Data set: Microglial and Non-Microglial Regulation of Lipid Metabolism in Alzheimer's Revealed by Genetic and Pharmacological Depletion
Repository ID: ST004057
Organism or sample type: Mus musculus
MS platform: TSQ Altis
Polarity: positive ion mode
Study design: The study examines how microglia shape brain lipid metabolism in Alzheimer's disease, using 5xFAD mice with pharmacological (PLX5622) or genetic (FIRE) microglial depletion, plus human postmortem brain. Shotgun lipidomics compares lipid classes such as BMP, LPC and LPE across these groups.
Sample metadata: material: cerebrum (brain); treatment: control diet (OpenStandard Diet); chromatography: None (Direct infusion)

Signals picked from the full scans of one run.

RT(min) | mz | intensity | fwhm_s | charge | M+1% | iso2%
6.09 | 990.9 | 2.6e5 | 11 | - | - | -
6.09 | 947.2 | 2.3e5 | 8 | - | - | -
6.11 | 918.2 | 2.4e5 | 7 | - | - | -
6.12 | 859.8 | 2.8e5 | 5 | - | - | -
6.12 | 999.0 | 2.7e5 | 26 | - | - | -
6.12 | 992.7 | 2.6e5 | 56 | 1 | 88 | -
6.12 | 614.6 | 2.6e5 | 7 | - | - | -
6.12 | 927.0 | 2.3e5 | 6 | - | - | -
6.12 | 640.5 | 2.1e5 | 12 | - | - | -
6.12 | 642.1 | 1.9e5 | 8 | - | - | -
6.13 | 660.4 | 2.6e5 | 24 | - | - | -
6.13 | 616.3 | 2.5e5 | 36 | - | - | -
6.15 | 613.3 | 2.9e5 | 52 | - | - | -
6.15 | 956.3 | 2.6e5 | 19 | - | - | -
6.15 | 982.9 | 2.6e5 | 13 | - | - | -
6.15 | 639.6 | 2.5e5 | 6 | - | - | -
6.15 | 938.0 | 2.5e5 | 11 | - | - | -
6.16 | 655.4 | 2.9e5 | 33 | - | - | -
6.16 | 688.6 | 2.7e5 | 7 | - | - | -
6.16 | 716.0 | 2.7e5 | 12 | - | - | -
6.16 | 890.1 | 2.2e5 | 5 | - | - | -
6.17 | 604.2 | 2.9e5 | 23 | - | - | -
6.17 | 924.1 | 2.7e5 | 25 | - | - | -
6.17 | 964.3 | 2.7e5 | 10 | - | - | -
6.17 | 974.0 | 2.4e5 | 7 | - | - | -
6.17 | 620.5 | 2.2e5 | 13 | - | - | -
6.17 | 901.2 | 1.5e5 | 7 | - | - | -
6.19 | 615.3 | 2.8e5 | 10 | - | - | -
6.19 | 991.7 | 2.7e5 | 33 | - | - | -
6.19 | 921.1 | 2.7e5 | 29 | - | - | -
6.19 | 979.2 | 2.6e5 | 30 | - | - | -
6.19 | 993.5 | 2.5e5 | 39 | - | - | -
6.19 | 663.9 | 2.4e5 | 5 | - | - | -
6.19 | 869.1 | 1.7e5 | 10 | - | - | -
6.20 | 929.5 | 2.9e5 | 42 | - | - | -
6.20 | 961.1 | 2.4e5 | 20 | - | - | -
6.21 | 602.6 | 2.5e5 | 10 | - | - | -
6.21 | 924.9 | 2.3e5 | 7 | - | - | -
6.21 | 642.4 | 1.9e5 | 12 | - | - | -
6.21 | 610.0 | 1.6e5 | 17 | - | - | -
